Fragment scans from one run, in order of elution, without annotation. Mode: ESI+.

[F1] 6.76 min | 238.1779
(238.1795,100) (220.1351,15) (197.1178,13) (164.1080,9) (160.1203,9)
(178.1320,9) (206.1194,9) (135.1171,7) (174.1367,7) (108.0730,6)
(119.0857,6) (102.0256,5)

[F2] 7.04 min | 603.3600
(585.4268,100) (264.2323,75) (246.2215,35) (603.3629,26) (567.4141,23)
(526.3931,9) (105.0701,6) (140.1079,5) (508.3819,4) (107.0856,4)
(131.0860,4) (336.2542,4) (133.1015,4) (119.0858,4) (89.0600,4)
(153.1152,3) (145.1017,3) (553.3215,3)

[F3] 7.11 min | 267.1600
(267.1577,100) (169.0861,94) (209.1176,62) (249.1487,45) (109.0650,37)
(123.0805,36) (121.1013,28) (113.0597,27) (231.1386,26) (137.0961,25)
(163.1120,25) (189.1278,24) (193.0864,23) (207.1380,23) (119.0858,21)
(161.1324,20) (107.0858,19) (97.0648,17)

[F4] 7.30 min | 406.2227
(85.0650,100) (388.2120,74) (304.1543,27) (356.1884,22) (365.1943,16)
(228.1026,12) (272.1287,11) (123.0802,5) (370.2734,4) (312.1606,4)
(370.2058,4) (257.1548,3) (147.1153,3) (105.0701,3) (126.0541,3)
(241.1987,3) (121.1016,3) (161.0964,3)

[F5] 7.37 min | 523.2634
(523.2629,100) (255.1570,13) (395.2412,11) (421.2299,7) (233.0536,6)
(291.0942,6) (197.1150,5) (145.0738,5) (349.1374,4) (363.1915,4)
(465.2205,4) (305.1480,3) (273.1673,3) (407.1783,2) (479.3544,2)
(447.2103,2) (389.1667,1) (400.0496,1)

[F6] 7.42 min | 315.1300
(227.1184,100) (287.1390,56) (255.1131,50) (269.1285,48) (297.1232,33)
(253.1340,14) (315.1254,10) (152.0705,5) (199.1236,5) (212.0948,4)
(241.1342,3) (186.0916,3) (251.1202,2) (107.0856,2) (134.0601,2)
(224.1074,2) (182.0960,2) (135.0810,2)

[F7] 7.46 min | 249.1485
(249.1469,100) (109.0285,30) (231.1381,26) (159.1167,20) (189.1274,19)
(203.1064,14) (107.0853,13) (203.1439,13) (119.0851,12) (147.0799,12)
(133.1008,12) (175.1110,11) (231.1001,10) (157.1007,9) (137.0592,9)
(145.1006,9) (123.0798,9) (93.0696,9)

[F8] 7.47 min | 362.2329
(362.2355,100) (318.2416,8) (85.0651,5) (229.1251,5) (107.0855,5)
(95.0492,5) (143.0504,4) (97.0646,4) (121.8493,3) (95.0861,3)

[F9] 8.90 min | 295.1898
(137.0598,100) (295.1885,66) (277.1801,50) (123.0807,25) (231.1744,24)
(107.0858,21) (121.1013,19) (175.1116,18) (109.1014,18) (95.0856,17)
(249.1858,15) (137.0960,15) (133.1016,14) (81.0701,14) (135.1170,14)
(149.1328,13) (277.1458,13) (179.1073,9)

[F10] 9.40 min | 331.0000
(98.9843,100) (176.9895,9) (174.9922,7) (313.1788,4) (107.0854,4)
(116.9943,4) (257.1522,3) (95.0856,2) (119.0851,2) (145.1006,2)
(143.0858,2) (93.0700,2) (201.1025,2) (133.1007,2) (139.1117,2)
(91.0541,2) (109.1011,2) (151.0753,2)

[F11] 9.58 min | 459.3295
(459.3298,100) (109.0652,4) (107.0854,3) (123.0803,3) (105.0700,3)
(119.0861,3) (95.0857,3) (145.1010,2) (97.0651,2) (377.2339,2)
(421.2941,2) (173.1327,2) (121.1009,2) (95.0496,2) (183.1163,2)
(149.0963,2) (93.0699,2) (171.1174,2)

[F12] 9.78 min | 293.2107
(293.2095,100) (109.1012,46) (95.0855,39) (275.2002,38) (121.1014,38)
(123.0805,37) (93.0700,29) (119.0857,26) (81.0701,25) (107.0857,22)
(145.1012,21) (159.1167,19) (123.1169,19) (175.1117,19) (161.1324,19)
(157.1013,19) (133.1013,18) (149.1329,17)

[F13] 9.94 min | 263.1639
(263.1612,100) (203.1433,46) (189.1275,38) (231.1382,23) (119.0855,22)
(245.1534,22) (123.0807,21) (185.1325,20) (109.1011,20) (81.0701,18)
(133.1015,18) (95.0857,17) (161.1332,16) (171.1168,16) (121.1013,16)
(107.0859,15) (145.1014,13) (157.1013,13)

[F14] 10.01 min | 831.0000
(503.2256,100) (505.2411,48) (667.1128,17) (507.2555,7) (425.1781,6)
(631.1393,5) (331.1004,5) (185.0421,3) (669.1332,3) (779.8860,2)
(201.0368,2) (439.1909,1) (513.2176,1) (363.4433,1) (244.8624,1)
(101.0529,1) (96.0512,1) (155.1385,1)

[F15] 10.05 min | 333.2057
(333.2038,100) (125.0598,82) (111.0442,48) (143.0704,33) (153.0549,32)
(97.0649,32) (147.1171,27) (105.0701,16) (91.0543,13) (185.1323,13)
(119.0857,10) (79.0545,10) (93.0699,8) (107.0857,8) (123.0805,8)
(143.0848,7) (95.0857,7) (139.0758,7)

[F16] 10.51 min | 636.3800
(636.3824,100) (502.3268,1) (473.3057,1) (357.2267,1) (556.3392,1)
(371.2380,1) (123.0802,1) (313.1973,1) (233.0524,1) (255.1544,1)
(145.0746,1) (315.1881,1) (246.9358,1) (569.3356,1) (115.0751,1)
(392.7707,1) (537.1707,1) (383.8029,1)

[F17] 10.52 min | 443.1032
(315.1906,100) (172.8837,13) (324.3260,9) (293.2091,9) (81.0701,3)
(142.9386,2) (107.0857,2) (123.0804,2) (93.0700,2) (407.2765,1)
(109.1012,1) (123.1169,1) (133.1009,1) (145.1014,1) (95.0859,1)
(90.9769,1) (111.0803,1) (121.1013,1)

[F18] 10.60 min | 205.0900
(149.0236,100) (113.9638,29) (131.9744,17) (154.9904,5) (121.0286,4)
(135.1167,4) (187.1481,3) (147.1170,3) (107.0857,2) (121.1013,2)
(145.1016,2) (109.1011,2) (90.9478,2) (93.0699,2) (149.1327,2)
(159.1170,1) (119.0856,1) (167.0335,1)

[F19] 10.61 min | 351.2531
(351.2510,100) (319.2273,79) (123.0804,35) (95.0855,28) (121.1012,28)
(109.1013,27) (97.0647,24) (149.0966,23) (81.0702,18) (107.0857,18)
(123.1168,17) (137.0962,17) (119.0857,13) (155.1067,12) (147.1171,12)
(135.1169,11) (163.1125,11) (315.1961,11)

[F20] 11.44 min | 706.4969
(495.2665,100) (439.2038,55) (551.3286,47) (607.3928,44) (663.4541,29)
(383.1414,27) (327.0795,12)

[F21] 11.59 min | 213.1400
(213.1420,100) (145.0429,33) (195.1313,20) (129.0479,18) (197.1104,9)
(179.1000,7) (131.0271,6) (147.0220,2) (113.0165,2) (88.0758,1)
(95.0160,1)

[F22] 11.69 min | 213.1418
(213.1420,100) (145.0429,33) (195.1313,20) (129.0479,19) (197.1107,9)
(179.1001,7) (131.0274,6) (147.0221,3) (113.0166,1) (195.0949,1)

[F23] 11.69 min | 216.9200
(80.9481,100) (90.9768,26) (107.9668,1)

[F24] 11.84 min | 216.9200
(80.9481,100) (90.9768,26) (107.9669,4)

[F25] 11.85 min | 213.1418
(213.1422,100) (145.0430,34) (195.1315,20) (129.0480,18) (197.1108,11)
(131.0271,6) (179.1000,6) (147.0225,3) (88.0760,1) (113.0166,1)
(94.9574,1)

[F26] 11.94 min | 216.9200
(80.9481,100) (90.9767,27) (107.9669,3)

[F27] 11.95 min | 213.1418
(213.1420,100) (145.0429,32) (195.1312,20) (129.0478,20) (197.1105,9)
(179.1004,6) (131.0269,4) (147.0218,3) (113.0169,1) (88.0758,1)
(91.9117,1)

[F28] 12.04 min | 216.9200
(80.9481,100) (90.9767,29) (107.9668,2) (87.9771,1)

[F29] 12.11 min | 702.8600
(226.9519,100) (158.9643,48) (90.9767,34) (362.9269,19) (294.9376,5)
(430.9133,5) (666.5995,3)

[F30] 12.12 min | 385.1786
(324.3260,100) (385.1790,78) (80.9483,4) (93.0560,2) (149.1163,2)
(89.9872,2)

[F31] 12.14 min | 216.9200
(80.9481,100) (90.9767,27) (107.9669,2)

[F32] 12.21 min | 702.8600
(226.9518,100) (158.9643,56) (90.9767,42) (362.9273,20) (294.9370,5)
(430.9158,5)

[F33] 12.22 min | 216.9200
(80.9481,100) (90.9767,28) (107.9668,2)

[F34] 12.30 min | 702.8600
(226.9518,100) (158.9643,52) (90.9767,37) (362.9271,20) (294.9393,5)
(430.9148,5)

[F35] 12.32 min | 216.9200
(80.9481,100) (90.9768,28) (107.9667,2)

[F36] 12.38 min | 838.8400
(226.9518,100) (158.9643,41) (90.9767,28) (362.9271,25) (430.9146,17)
(294.9389,4) (673.2973,1) (393.6566,1) (498.9029,1) (728.9735,1)
(775.2540,1)

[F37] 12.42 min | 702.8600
(226.9520,100) (158.9644,51) (90.9768,42) (362.9270,20) (430.9150,6)
(294.9383,5)

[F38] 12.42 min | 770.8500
(226.9519,100) (158.9644,47) (90.9767,34) (362.9265,19) (430.9142,11)
(195.0032,4) (294.9384,4)

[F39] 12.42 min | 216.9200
(80.9481,100) (90.9767,26) (107.9667,2)

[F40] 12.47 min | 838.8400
(226.9519,100) (158.9643,43) (90.9768,28) (362.9268,25) (430.9138,19)
(294.9388,5) (347.8333,1) (326.7650,1) (141.8902,1)

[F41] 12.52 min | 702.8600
(226.9519,100) (158.9643,55) (90.9768,39) (362.9269,19) (294.9384,6)
(430.9162,6)

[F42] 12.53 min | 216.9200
(80.9481,100) (90.9768,29) (107.9669,2) (87.9771,1)

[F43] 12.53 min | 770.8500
(226.9518,100) (158.9643,44) (90.9768,31) (362.9269,25) (430.9138,9)
(195.0031,7) (294.9383,4)

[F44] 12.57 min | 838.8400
(226.9518,100) (158.9643,43) (90.9767,27) (362.9267,25) (430.9138,18)
(294.9390,4) (507.2380,1)

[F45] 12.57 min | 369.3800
(324.3261,100) (369.3839,62) (90.9767,3) (86.0966,1) (85.1013,1)

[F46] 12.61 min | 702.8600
(226.9519,100) (158.9643,50) (90.9767,35) (362.9269,18) (294.9381,5)
(430.9140,4) (673.2866,2)

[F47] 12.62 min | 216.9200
(80.9481,100) (90.9767,26) (107.9669,1)

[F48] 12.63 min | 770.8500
(226.9518,100) (158.9642,52) (90.9767,33) (362.9272,21) (430.9134,10)
(195.0036,4) (294.9386,4)

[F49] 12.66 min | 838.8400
(226.9519,100) (158.9643,47) (90.9767,28) (362.9269,24) (430.9140,16)
(294.9391,5) (498.9022,1) (747.2296,1)

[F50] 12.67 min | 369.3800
(324.3262,100) (369.3838,62) (90.9767,2)

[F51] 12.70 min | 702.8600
(226.9519,100) (158.9643,51) (90.9767,37) (362.9270,18) (430.9130,5)
(294.9396,5)

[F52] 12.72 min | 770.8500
(226.9520,100) (158.9644,53) (90.9768,36) (362.9269,24) (430.9131,10)
(294.9392,6) (195.0030,4)

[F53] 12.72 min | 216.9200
(80.9481,100) (90.9768,27) (107.9672,2) (148.9354,1)

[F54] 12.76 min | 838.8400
(226.9520,100) (158.9644,46) (90.9768,27) (362.9273,25) (430.9138,16)
(294.9395,7) (498.8997,2)

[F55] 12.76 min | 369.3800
(324.3263,100) (369.3840,58) (90.9766,3) (86.0966,2)

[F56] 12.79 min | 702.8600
(226.9520,100) (158.9644,53) (90.9768,38) (362.9267,19) (294.9395,5)
(430.9153,4)

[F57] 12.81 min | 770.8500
(226.9520,100) (158.9644,50) (90.9768,37) (362.9271,22) (430.9138,10)
(294.9397,4) (195.0033,4)

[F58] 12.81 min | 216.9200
(80.9481,100) (90.9768,28) (107.9671,3)

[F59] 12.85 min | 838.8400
(226.9520,100) (158.9645,52) (90.9768,31) (362.9273,31) (430.9150,23)
(294.9394,6) (498.9032,1)

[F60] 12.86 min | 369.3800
(324.3264,100) (369.3842,63) (90.9767,3) (86.0967,2)

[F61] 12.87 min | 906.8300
(226.9520,100) (158.9644,43) (90.9768,29) (430.9146,24) (362.9269,23)
(498.8998,3) (294.9380,2) (675.7140,2) (710.9827,1)

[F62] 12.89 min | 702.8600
(226.9519,100) (158.9644,49) (90.9768,34) (362.9271,20) (294.9376,5)
(430.9137,4)

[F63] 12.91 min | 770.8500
(226.9519,100) (158.9644,45) (90.9768,35) (362.9272,24) (430.9135,11)
(294.9381,4) (195.0031,3)

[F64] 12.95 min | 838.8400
(226.9521,100) (158.9644,44) (90.9768,29) (362.9269,21) (430.9145,15)
(294.9392,5) (498.9024,3)

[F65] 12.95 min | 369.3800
(324.3263,100) (369.3841,59) (90.9768,3) (86.0968,1)

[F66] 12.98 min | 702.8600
(226.9519,100) (158.9643,53) (90.9768,41) (362.9268,18) (430.9142,5)
(294.9382,4)

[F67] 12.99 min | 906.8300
(226.9521,100) (158.9645,47) (90.9767,27) (430.9143,21) (362.9270,19)
(294.9391,2) (498.8974,2) (573.2054,1) (134.8618,1) (309.3150,1)

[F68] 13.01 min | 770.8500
(226.9520,100) (158.9644,45) (90.9767,33) (362.9275,19) (430.9137,11)
(294.9380,4) (195.0032,3)

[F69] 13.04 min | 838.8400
(226.9521,100) (158.9644,47) (90.9768,30) (362.9275,23) (430.9150,20)
(294.9403,6) (498.9029,2)

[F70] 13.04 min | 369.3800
(324.3263,100) (369.3840,58) (86.0964,2) (90.9769,2)

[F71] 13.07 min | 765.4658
(198.9746,100) (765.4669,59) (226.9519,14) (90.9769,10) (158.9644,9)
(216.9856,6) (176.9928,5) (216.9234,3) (299.1947,3) (742.7446,3)
(124.9380,2) (437.2037,2) (362.9283,2) (743.0797,2) (301.2106,2)
(435.1901,1) (511.2392,1) (352.8982,1)

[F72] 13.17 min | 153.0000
(111.9685,100) (89.0021,94) (129.9791,59) (98.0074,55) (88.9525,29)
(117.9597,28) (112.0181,21) (100.0144,17) (135.9704,17) (88.0044,14)
(101.0115,12) (140.9756,10) (106.9630,8) (97.0097,8) (115.9642,6)
(113.9638,5) (118.9676,5) (79.9967,5)

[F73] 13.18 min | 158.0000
(125.0027,100) (97.0077,45) (106.9921,37) (78.9973,6) (148.0187,4)
(134.9720,3) (111.9685,2) (130.0081,2) (158.0030,2) (120.0239,2)
(116.9606,1) (129.9789,1) (115.9644,1) (75.9357,1)

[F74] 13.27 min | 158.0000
(125.0027,100) (97.0078,44) (106.9921,36) (78.9973,6) (148.0187,4)
(120.0238,2) (111.9684,2) (130.0080,2) (129.9791,2) (134.9720,1)
(158.0036,1)

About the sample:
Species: Pseudo-nitzschia galaxiae
Acquired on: Q-Exactive
Study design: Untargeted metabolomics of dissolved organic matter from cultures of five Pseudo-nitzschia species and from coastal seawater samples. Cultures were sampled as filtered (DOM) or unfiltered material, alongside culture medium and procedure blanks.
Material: culture dissolved organic matter
Extract: filtered (DOM)
Project: Pseudonitzschia Metabolomes
